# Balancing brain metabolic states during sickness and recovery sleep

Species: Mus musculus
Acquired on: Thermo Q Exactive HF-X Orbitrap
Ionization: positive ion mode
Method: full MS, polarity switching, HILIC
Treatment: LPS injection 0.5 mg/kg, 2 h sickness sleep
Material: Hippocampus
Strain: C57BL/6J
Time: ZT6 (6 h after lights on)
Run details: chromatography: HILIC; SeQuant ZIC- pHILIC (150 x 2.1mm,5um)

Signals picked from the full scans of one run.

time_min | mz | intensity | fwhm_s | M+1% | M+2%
1.46 | 454.2906 | 1.1e7 | 19 | 25 | -
1.46 | 787.6030 | 6.3e6 | 14 | - | -
1.46 | 832.5842 | 6.1e6 | 13 | 46 | -
1.48 | 341.3046 | 2.2e7 | 16 | 21 | -
1.48 | 359.3151 | 1.8e7 | 17 | - | -
1.48 | 376.3417 | 1.6e7 | 17 | - | -
1.48 | 284.2836 | 9.2e6 | 14 | 18 | -
1.48 | 758.5686 | 9.0e6 | 17 | 45 | -
1.48 | 284.3027 | 8.1e6 | 10 | 19 | -
1.48 | 733.5562 | 5.7e6 | 18 | - | -
1.50 | 286.3010 | 2.3e7 | 20 | - | -
1.50 | 734.5689 | 1.8e7 | 19 | 55 | 13
1.50 | 284.2853 | 9.6e6 | 19 | 18 | -
1.50 | 284.3335 | 7.5e6 | 18 | - | -
1.50 | 355.2837 | 7.2e6 | 18 | 21 | -
1.52 | 432.2376 | 2.7e8 | 17 | 27 | 3
1.52 | 119.0855 | 1.0e8 | 17 | 9 | -
1.52 | 281.1382 | 3.1e7 | 18 | 17 | -
1.52 | 135.0803 | 2.9e7 | 16 | 9 | -
1.52 | 788.6158 | 1.6e7 | 20 | 51 | 15
1.52 | 107.0854 | 1.2e7 | 16 | 8 | -
1.52 | 786.6000 | 1.2e7 | 18 | - | -
1.52 | 91.0542 | 1.2e7 | 18 | 8 | -
1.54 | 415.2110 | 5.8e8 | 17 | 27 | 3
1.54 | 567.5817 | 1.3e8 | 18 | 38 | 7
1.54 | 325.3209 | 4.3e7 | 22 | 20 | -
1.54 | 298.2737 | 3.5e7 | 13 | 18 | 2
1.54 | 732.5529 | 1.4e7 | 17 | - | -
1.54 | 236.1126 | 1.1e7 | 10 | - | -
1.54 | 285.2931 | 6.2e6 | 7 | - | -
1.54 | 103.8011 | 5.7e6 | 17 | - | -
1.56 | 284.2944 | 1.4e9 | 20 | 20 | -
1.56 | 256.2632 | 1.2e8 | 17 | 17 | 1
1.56 | 282.2791 | 2.7e7 | 18 | 16 | 8
1.56 | 539.5505 | 2.0e7 | 16 | 40 | 9
1.56 | 71.0723 | 1.4e7 | 11 | - | -
1.57 | 731.6056 | 7.3e6 | 18 | 45 | -
1.59 | 71.0728 | 1.1e7 | 17 | - | -
1.59 | 192.1148 | 1.1e7 | 11 | 10 | 30
1.59 | 729.5897 | 7.1e6 | 17 | 41 | -
1.59 | 268.1904 | 5.8e6 | 11 | 18 | -
1.63 | 526.2923 | 8.6e6 | 16 | 37 | -
1.65 | 284.3039 | 8.1e6 | 9 | - | -
1.69 | 71.0729 | 7.2e6 | 9 | - | -
1.70 | 302.1958 | 2.5e7 | 7 | 16 | -
1.70 | 426.3571 | 1.0e7 | 10 | 29 | -
1.72 | 359.2171 | 8.1e6 | 8 | 20 | -
1.74 | 174.1488 | 5.9e7 | 11 | 8 | -
1.74 | 400.3416 | 1.3e7 | 9 | 23 | -
1.74 | 544.3391 | 7.0e6 | 9 | 35 | -
1.76 | 524.3705 | 3.6e7 | 10 | 27 | 5
1.76 | 119.0856 | 3.2e7 | 7 | - | -
1.76 | 124.0869 | 1.3e7 | 6 | - | -
1.76 | 420.2586 | 6.3e6 | 7 | 17 | -
1.76 | 398.3259 | 5.5e6 | 7 | 29 | -
1.78 | 496.3391 | 2.0e8 | 7 | 26 | 4
1.78 | 522.3549 | 5.4e7 | 8 | 29 | 3
1.78 | 372.3103 | 1.4e7 | 6 | 22 | -
1.80 | 216.1956 | 5.3e7 | 4 | 11 | -
1.82 | 192.1593 | 5.3e8 | 4 | 9 | 1
1.82 | 266.1512 | 5.0e7 | 3 | - | -
1.82 | 220.1177 | 4.5e7 | 3 | - | -
1.82 | 128.1069 | 2.7e7 | 4 | 6 | -
1.82 | 247.1663 | 1.4e7 | 3 | - | -
1.82 | 239.1387 | 7.8e6 | 6 | 11 | -
1.84 | 181.0259 | 3.7e7 | 29 | - | -
1.84 | 124.0869 | 3.2e7 | 4 | 5 | -
1.84 | 104.0705 | 2.9e7 | 4 | 5 | -
1.84 | 125.0708 | 2.9e7 | 4 | 6 | 3
1.84 | 198.0525 | 1.6e7 | 9 | - | -
1.84 | 246.2061 | 1.1e7 | 8 | - | -
1.85 | 190.1073 | 3.0e7 | 5 | 8 | -
1.85 | 171.1127 | 2.9e7 | 7 | 8 | -
1.91 | 212.0949 | 1.8e8 | 17 | 8 | 4
1.91 | 194.0844 | 2.0e7 | 18 | - | -
1.91 | 118.0861 | 1.4e7 | 20 | 5 | -
1.95 | 104.0705 | 3.1e7 | 10 | - | -
1.95 | 123.0552 | 1.6e7 | 6 | - | -
2.02 | 123.0551 | 4.0e7 | 7 | - | -
2.10 | 104.0705 | 1.7e7 | 4 | - | -
2.15 | 104.0705 | 1.4e7 | 10 | - | -
2.19 | 144.9821 | 7.3e6 | 11 | - | -
2.32 | 181.0259 | 3.2e7 | 13 | 5 | 1
2.32 | 198.0525 | 1.5e7 | 36 | 6 | 1
2.32 | 246.2061 | 7.8e6 | 7 | - | -
2.49 | 123.0552 | 6.0e7 | 7 | - | -
2.49 | 128.1069 | 1.1e7 | 9 | - | -
2.49 | 124.0868 | 7.2e6 | 9 | - | -
2.66 | 83.0603 | 9.5e6 | 5 | - | -
2.66 | 98.0712 | 9.0e6 | 6 | 4 | -
2.66 | 112.0868 | 8.8e6 | 20 | - | -
2.68 | 123.0552 | 7.6e7 | 16 | - | -
2.70 | 124.0868 | 4.9e7 | 5 | - | -
2.71 | 83.0603 | 1.8e7 | 7 | 4 | -
2.75 | 114.0913 | 1.1e7 | 37 | 7 | -
2.86 | 124.0869 | 6.5e7 | 11 | - | -
2.86 | 98.0712 | 1.2e7 | 15 | - | -
2.86 | 110.0712 | 6.2e6 | 8 | 4 | -
2.88 | 123.0552 | 9.3e7 | 15 | 6 | -
2.88 | 128.1069 | 2.3e7 | 8 | 7 | -
2.88 | 246.2061 | 2.0e7 | 26 | 13 | -
2.88 | 248.2217 | 1.1e7 | 7 | - | -
2.88 | 102.0913 | 5.7e6 | 17 | - | -
2.90 | 202.1800 | 3.8e8 | 13 | 9 | -
2.90 | 239.1388 | 1.3e7 | 6 | 22 | -
2.92 | 124.0869 | 7.0e7 | 4 | 8 | -
2.94 | 128.1069 | 2.4e7 | 8 | 7 | -
2.94 | 248.2217 | 1.7e7 | 3 | 11 | -
2.94 | 522.3546 | 1.1e7 | 6 | 32 | -
2.94 | 524.3704 | 9.3e6 | 4 | 32 | -
2.96 | 202.1799 | 4.4e9 | 3 | 12 | 1
2.96 | 123.0552 | 8.9e8 | 4 | 6 | -
2.96 | 124.0868 | 1.0e8 | 4 | 5 | -
2.96 | 102.0913 | 7.1e7 | 4 | 6 | -
2.96 | 266.1512 | 7.1e7 | 3 | 9 | -
2.96 | 496.3390 | 6.2e7 | 4 | 27 | 3
2.96 | 196.0637 | 5.7e7 | 4 | 5 | 4
2.96 | 125.0708 | 3.3e7 | 3 | 4 | -
2.96 | 203.1775 | 1.8e7 | 4 | 7 | 9
2.96 | 247.1663 | 1.8e7 | 3 | 10 | -
2.96 | 84.0807 | 1.0e7 | 4 | - | -
2.98 | 153.0658 | 9.8e6 | 6 | - | -
2.98 | 127.0501 | 5.8e6 | 6 | - | -
3.00 | 104.0705 | 8.6e6 | 4 | - | -
3.01 | 194.0845 | 5.7e6 | 4 | - | -
3.03 | 149.0233 | 5.9e6 | 70 | - | -
3.07 | 118.0862 | 8.5e6 | 10 | - | -
3.09 | 104.0705 | 9.0e6 | 7 | - | -
3.14 | 220.1178 | 5.2e7 | 21 | 9 | 1
3.20 | 118.0861 | 6.2e6 | 6 | - | -
3.22 | 124.0869 | 9.8e6 | 13 | - | -
3.56 | 114.0913 | 7.9e6 | 12 | - | -
3.58 | 124.0870 | 9.0e6 | 9 | - | -
3.58 | 104.0706 | 8.6e6 | 10 | - | -
3.65 | 104.0705 | 8.2e6 | 14 | - | -
3.73 | 114.0913 | 7.9e6 | 15 | - | -
3.76 | 268.1037 | 4.4e7 | 7 | - | -
3.82 | 104.0705 | 7.8e6 | 27 | - | -
3.84 | 128.1069 | 9.7e6 | 38 | - | -
3.84 | 232.1541 | 8.8e6 | 17 | 10 | -
3.97 | 124.0869 | 1.1e7 | 20 | - | -
4.06 | 479.1913 | 7.3e6 | 18 | 20 | 4
4.08 | 268.1037 | 5.7e8 | 18 | 11 | 1
4.10 | 136.0618 | 1.1e8 | 19 | 6 | -
4.10 | 269.1016 | 8.5e6 | 17 | - | -
4.14 | 128.1069 | 1.0e7 | 36 | - | -
4.16 | 114.0662 | 1.6e7 | 7 | - | -
4.21 | 114.0662 | 3.2e7 | 3 | - | -
4.29 | 114.0662 | 6.8e7 | 15 | - | -
4.31 | 136.0618 | 3.9e7 | 7 | - | -
4.35 | 124.0869 | 1.2e7 | 16 | - | -
4.35 | 317.0992 | 7.0e6 | 15 | 10 | 2
4.36 | 114.0662 | 7.3e7 | 7 | 4 | -
4.36 | 137.0809 | 1.7e7 | 6 | - | -
4.36 | 104.0705 | 7.0e6 | 10 | - | -
4.46 | 154.1073 | 2.6e7 | 5 | - | -
4.46 | 101.0597 | 1.6e7 | 5 | - | -
4.46 | 281.1398 | 1.1e7 | 5 | - | -
4.46 | 114.0912 | 8.3e6 | 11 | - | -
4.48 | 137.0808 | 1.0e8 | 6 | - | -
4.48 | 119.0702 | 1.6e7 | 5 | - | -
4.48 | 124.0869 | 1.2e7 | 19 | - | -
4.48 | 104.0705 | 9.1e6 | 7 | - | -
4.48 | 83.0491 | 9.0e6 | 3 | - | -
4.52 | 101.0597 | 1.5e7 | 6 | - | -
4.53 | 104.0705 | 1.1e7 | 3 | 5 | -
4.55 | 101.0597 | 2.3e7 | 4 | - | -
4.55 | 71.0491 | 7.0e6 | 10 | - | -
4.57 | 128.1069 | 9.9e6 | 23 | - | -
4.61 | 137.0808 | 1.7e8 | 12 | 6 | 1
4.61 | 154.1073 | 4.9e7 | 12 | 0 | 1
4.61 | 119.0702 | 3.1e7 | 6 | 6 | -
4.61 | 101.0597 | 3.0e7 | 6 | 5 | -
4.61 | 83.0491 | 1.5e7 | 12 | 6 | -
4.63 | 281.1399 | 2.5e7 | 19 | - | -
4.65 | 280.1436 | 6.0e6 | 19 | 8 | 44
4.68 | 104.0706 | 1.1e7 | 6 | - | -
4.68 | 298.1664 | 7.4e6 | 20 | 9 | -
4.72 | 137.0808 | 1.4e8 | 8 | 0 | -
4.72 | 154.1073 | 3.7e7 | 8 | - | -
4.74 | 119.0703 | 2.6e7 | 12 | - | -
4.76 | 124.0869 | 9.6e6 | 8 | - | -
4.82 | 114.0913 | 8.3e6 | 16 | - | -
4.83 | 121.0719 | 7.6e6 | 3 | - | -
4.91 | 137.0458 | 9.0e6 | 5 | - | -
4.93 | 114.0914 | 7.6e6 | 6 | - | -
4.95 | 176.1134 | 5.9e6 | 7 | - | -
4.97 | 121.0719 | 6.3e7 | 3 | 2 | -
4.97 | 137.0458 | 2.8e7 | 6 | - | -
5.00 | 121.0719 | 6.5e7 | 14 | 2 | -
5.04 | 120.0808 | 9.2e6 | 5 | - | -
5.06 | 128.1069 | 1.0e7 | 24 | - | -
5.12 | 120.0808 | 2.2e7 | 7 | - | -
5.14 | 124.0869 | 9.4e6 | 7 | - | -
5.17 | 129.1045 | 3.5e7 | 7 | - | -
5.19 | 137.0458 | 5.1e7 | 17 | 6 | -
5.19 | 120.0807 | 2.5e7 | 6 | 8 | -
5.21 | 166.0862 | 5.8e7 | 17 | 10 | -
5.21 | 114.0913 | 9.0e6 | 23 | - | -
5.23 | 176.1134 | 9.1e7 | 15 | 0 | -
5.23 | 120.0808 | 2.4e7 | 7 | 8 | -
5.23 | 175.1102 | 6.7e6 | 12 | - | -
5.25 | 129.1046 | 3.5e7 | 10 | - | -
5.31 | 124.0869 | 1.1e7 | 26 | - | -
5.32 | 104.0705 | 9.6e6 | 14 | - | -
5.34 | 219.0974 | 5.8e6 | 24 | - | -
5.36 | 114.0914 | 8.6e6 | 6 | - | -
5.38 | 104.0706 | 1.0e7 | 7 | - | -
5.42 | 268.1038 | 8.6e6 | 5 | - | -
5.42 | 137.0809 | 5.7e6 | 5 | 4 | -
5.55 | 114.0914 | 8.1e6 | 8 | - | -
5.57 | 124.0870 | 8.6e6 | 7 | - | -
5.61 | 189.0869 | 9.8e6 | 31 | - | -
5.61 | 128.1069 | 8.1e6 | 40 | - | -
5.74 | 118.0862 | 1.4e7 | 14 | - | -
5.76 | 118.0862 | 1.8e7 | 7 | - | -
5.76 | 104.0706 | 1.4e7 | 22 | - | -
5.76 | 132.1019 | 9.8e6 | 9 | - | -
5.76 | 124.0869 | 8.6e6 | 9 | - | -
5.78 | 204.1230 | 7.2e7 | 10 | 10 | -
5.78 | 194.0845 | 5.9e6 | 17 | - | -
5.82 | 104.0705 | 1.4e7 | 5 | - | -
5.82 | 124.0869 | 8.4e6 | 16 | - | -
5.82 | 171.1127 | 7.3e6 | 91 | - | -
5.84 | 114.0913 | 9.2e6 | 17 | - | -
5.85 | 132.1018 | 3.1e7 | 6 | - | -
5.85 | 139.1190 | 2.3e7 | 6 | - | -
5.87 | 118.0861 | 4.2e7 | 7 | - | -
5.89 | 104.0705 | 1.5e7 | 7 | - | -
5.93 | 132.1018 | 5.9e7 | 3 | - | -
5.93 | 118.0861 | 5.3e7 | 6 | - | -
5.95 | 149.0233 | 6.8e6 | 144 | - | -
5.97 | 104.0705 | 1.5e7 | 5 | - | -
5.99 | 132.1018 | 7.4e7 | 12 | 0 | -
6.00 | 139.1190 | 6.6e7 | 9 | 0 | -
6.00 | 86.0963 | 9.4e6 | 15 | 6 | -
6.00 | 92.1102 | 9.4e6 | 11 | - | -
6.02 | 118.0861 | 8.6e7 | 8 | 5 | -
6.02 | 104.0705 | 1.5e7 | 5 | - | -
6.04 | 204.1229 | 2.8e8 | 12 | 10 | 1
6.06 | 139.1190 | 6.4e7 | 9 | 0 | -
6.12 | 104.0705 | 1.6e7 | 6 | - | -
6.12 | 124.0869 | 7.6e6 | 35 | - | -
6.16 | 118.0862 | 3.8e7 | 12 | - | -
6.19 | 114.0913 | 8.9e6 | 16 | - | -
6.19 | 128.1070 | 6.3e6 | 10 | - | -
6.23 | 137.0458 | 8.5e7 | 3 | - | -
6.25 | 86.0964 | 7.2e6 | 8 | - | -
6.29 | 104.0705 | 1.7e7 | 16 | - | -
6.31 | 137.0458 | 1.3e8 | 11 | 6 | -
6.31 | 269.0877 | 3.5e7 | 12 | 10 | 1
6.31 | 171.1127 | 8.5e6 | 29 | - | -
6.31 | 86.0964 | 8.0e6 | 8 | 6 | -
6.32 | 212.0949 | 1.3e8 | 67 | - | -
6.32 | 139.1190 | 6.9e7 | 11 | - | -
6.32 | 132.1019 | 4.0e7 | 11 | - | -
6.32 | 92.1102 | 1.5e7 | 12 | - | -
6.34 | 92.1102 | 1.6e7 | 6 | - | -
6.34 | 86.0964 | 8.3e6 | 6 | 6 | -
6.44 | 156.0720 | 7.4e7 | 6 | - | -
6.44 | 214.0907 | 5.8e6 | 69 | - | -
6.46 | 194.0845 | 1.0e7 | 50 | - | -
6.48 | 104.0705 | 1.8e7 | 8 | - | -
6.48 | 114.0913 | 9.7e6 | 29 | - | -
6.48 | 171.1128 | 9.2e6 | 25 | - | -
6.48 | 248.1490 | 7.2e6 | 12 | 10 | -
6.49 | 138.0487 | 1.6e7 | 14 | - | -
6.49 | 133.0318 | 6.6e6 | 12 | - | -
6.53 | 150.0583 | 4.4e7 | 14 | 0 | 4
6.55 | 156.0721 | 1.1e8 | 11 | - | -
6.55 | 138.0548 | 9.7e6 | 11 | 7 | -
6.59 | 204.1232 | 1.5e7 | 5 | - | -
6.59 | 202.1802 | 6.9e6 | 5 | - | -
6.74 | 104.0706 | 1.9e7 | 19 | - | -
6.74 | 194.0846 | 9.3e6 | 14 | - | -
6.74 | 149.0234 | 6.7e6 | 17 | - | -
6.80 | 112.0505 | 1.4e7 | 5 | - | -
6.81 | 205.0972 | 2.2e7 | 11 | 10 | 1
6.83 | 188.0706 | 1.9e7 | 11 | 11 | 1
6.87 | 244.0927 | 2.2e7 | 10 | 9 | 1
6.87 | 118.0862 | 9.7e6 | 14 | - | -
6.91 | 112.0505 | 2.9e7 | 6 | 4 | -
6.95 | 128.1070 | 5.7e6 | 18 | - | -
6.96 | 114.0913 | 9.5e6 | 12 | - | -
6.98 | 118.0862 | 2.3e7 | 7 | - | -
7.02 | 124.1000 | 1.9e7 | 5 | - | -
7.06 | 124.1000 | 5.1e7 | 5 | - | -
7.06 | 72.0807 | 9.2e6 | 8 | - | -
7.06 | 77.0912 | 7.1e6 | 5 | - | -
7.08 | 118.0862 | 7.2e7 | 7 | 6 | -
7.08 | 104.0706 | 2.1e7 | 6 | - | -
7.10 | 212.0950 | 1.5e8 | 29 | - | -
7.10 | 194.0846 | 1.2e7 | 16 | - | -
7.10 | 130.0863 | 1.1e7 | 6 | 8 | -
7.10 | 149.0233 | 7.0e6 | 14 | - | -
7.10 | 214.0907 | 6.8e6 | 27 | - | -
7.12 | 118.0862 | 8.0e7 | 8 | 6 | -
7.12 | 124.1000 | 6.4e7 | 7 | - | -
7.12 | 77.0912 | 9.0e6 | 7 | - | -
7.13 | 104.0705 | 2.1e7 | 6 | - | -
7.13 | 114.0913 | 9.1e6 | 9 | - | -
7.13 | 72.0807 | 9.1e6 | 10 | 5 | -
7.17 | 104.0705 | 2.0e7 | 5 | - | -
7.17 | 149.0233 | 7.2e6 | 5 | - | -
7.19 | 116.0706 | 1.1e7 | 3 | - | -
7.21 | 122.0840 | 1.7e7 | 5 | - | -
7.23 | 171.1128 | 8.7e6 | 35 | - | -
7.25 | 104.0706 | 2.1e7 | 8 | - | -
7.27 | 122.0843 | 1.0e8 | 5 | - | -
7.29 | 70.0651 | 6.8e6 | 5 | - | -
7.30 | 116.0705 | 2.3e8 | 3 | 6 | -
7.32 | 122.0844 | 2.3e8 | 5 | 0 | -
7.34 | 104.0705 | 1.3e7 | 10 | - | -
7.34 | 194.0845 | 9.2e6 | 38 | - | -
7.34 | 70.0651 | 8.4e6 | 8 | 4 | -
7.36 | 122.0843 | 2.6e8 | 8 | 0 | -
7.36 | 117.0739 | 1.8e7 | 8 | 2 | -
7.36 | 121.0811 | 7.1e6 | 9 | - | -
7.38 | 116.0706 | 3.1e8 | 7 | 0 | -
7.38 | 118.0862 | 9.0e6 | 21 | - | -
7.45 | 170.0924 | 6.9e6 | 10 | 7 | -
7.53 | 152.0567 | 7.2e6 | 5 | - | -
7.57 | 162.1124 | 1.8e8 | 5 | - | -
7.57 | 104.0706 | 3.1e7 | 24 | - | -
7.57 | 114.0914 | 9.4e6 | 14 | - | -
7.61 | 152.0567 | 1.1e7 | 8 | 4 | -
7.61 | 284.0987 | 1.1e7 | 9 | 9 | -
7.62 | 149.0234 | 7.5e6 | 15 | - | -
7.66 | 161.0922 | 2.1e7 | 5 | - | -
7.66 | 149.0234 | 6.9e6 | 9 | - | -
7.68 | 162.1124 | 5.5e8 | 10 | 0 | 1
7.68 | 163.1157 | 4.4e7 | 10 | 2 | 1
7.68 | 145.0996 | 1.1e7 | 6 | - | -
7.70 | 146.1175 | 2.9e7 | 5 | - | -
7.70 | 247.0576 | 7.2e6 | 11 | 7 | -
7.72 | 182.0812 | 4.6e7 | 10 | 9 | -
7.72 | 184.0878 | 4.1e7 | 10 | 7 | 1
7.72 | 138.0824 | 7.8e6 | 5 | 6 | -
7.72 | 167.0613 | 5.9e6 | 8 | 7 | -
7.74 | 192.1083 | 8.0e7 | 11 | 0 | 1
7.74 | 161.0921 | 3.0e7 | 8 | 15 | -
7.74 | 145.0996 | 1.3e7 | 7 | 3 | -
7.74 | 174.0848 | 1.1e7 | 11 | - | -
7.74 | 165.0545 | 6.6e6 | 9 | 10 | -
7.77 | 212.0950 | 1.6e8 | 60 | 8 | -
7.77 | 160.1333 | 3.9e7 | 10 | 9 | 1
7.77 | 114.0913 | 9.6e6 | 31 | - | -
7.79 | 146.1175 | 5.7e7 | 7 | 7 | -
7.79 | 171.1128 | 8.2e6 | 41 | - | -
7.91 | 104.0706 | 3.1e7 | 20 | - | -
7.94 | 122.0812 | 6.9e6 | 10 | - | -
8.00 | 175.1078 | 2.5e7 | 10 | 8 | 1
8.06 | 194.0846 | 7.0e6 | 15 | - | -
8.08 | 310.1129 | 2.3e7 | 10 | 11 | 1
8.08 | 122.0812 | 1.9e7 | 10 | 4 | -
8.10 | 274.0919 | 1.8e7 | 10 | 11 | 1
8.10 | 292.1024 | 9.0e6 | 10 | 10 | -
8.10 | 332.0948 | 7.8e6 | 12 | 11 | -
8.15 | 349.1173 | 6.2e6 | 20 | - | -
8.17 | 104.0706 | 3.0e7 | 8 | - | -
8.21 | 170.0924 | 5.9e6 | 38 | - | -
8.23 | 120.0655 | 6.3e6 | 3 | - | -
8.25 | 104.0706 | 3.0e7 | 18 | 5 | 1
8.25 | 192.0502 | 6.3e6 | 9 | 6 | -
8.28 | 114.0913 | 9.5e6 | 29 | - | -
8.28 | 102.0550 | 8.4e6 | 4 | - | -
8.32 | 126.0219 | 6.2e6 | 3 | - | -
8.34 | 212.0950 | 1.7e8 | 19 | - | -
8.34 | 214.0907 | 7.3e6 | 83 | - | -
8.34 | 162.1125 | 7.2e6 | 4 | - | -
8.36 | 120.0655 | 1.5e8 | 4 | 0 | 1
8.38 | 102.0550 | 1.8e7 | 6 | 4 | -
8.38 | 121.0688 | 7.4e6 | 10 | 12 | -
8.38 | 74.0600 | 7.4e6 | 9 | 3 | -
8.38 | 177.0394 | 6.3e6 | 11 | 5 | -
8.40 | 120.0655 | 1.5e8 | 9 | 0 | 1
8.40 | 149.0233 | 7.6e6 | 21 | - | -
8.43 | 143.0485 | 9.2e6 | 4 | - | -
8.49 | 126.0218 | 5.8e8 | 6 | - | -
8.53 | 251.0365 | 8.6e7 | 9 | 5 | 9
8.53 | 143.0485 | 3.1e7 | 9 | - | -
8.53 | 167.0485 | 1.4e7 | 12 | 5 | -
8.54 | 126.0219 | 8.0e8 | 11 | 2 | 5
8.54 | 501.0654 | 7.2e6 | 12 | 10 | 26
8.54 | 376.0509 | 7.0e6 | 9 | - | -
8.54 | 127.0212 | 6.3e6 | 11 | - | -
8.56 | 258.1098 | 2.6e9 | 7 | 9 | 1
8.56 | 104.1069 | 5.3e7 | 7 | 6 | -
8.56 | 626.0800 | 7.4e6 | 13 | - | -
8.58 | 184.0733 | 2.1e7 | 10 | 5 | -
8.58 | 362.0833 | 1.8e7 | 11 | 9 | 4
8.58 | 284.1062 | 1.3e7 | 10 | 11 | -
8.58 | 262.1026 | 1.3e7 | 7 | 18 | -
8.58 | 124.9999 | 6.9e6 | 8 | - | -
8.60 | 258.1014 | 2.0e7 | 9 | - | -
8.60 | 258.1203 | 9.1e6 | 7 | - | -
8.60 | 258.1416 | 8.7e6 | 10 | 14 | -
8.60 | 259.1069 | 7.0e6 | 10 | - | -
8.60 | 90.0549 | 6.1e6 | 4 | - | -
8.60 | 258.0964 | 6.1e6 | 9 | - | -
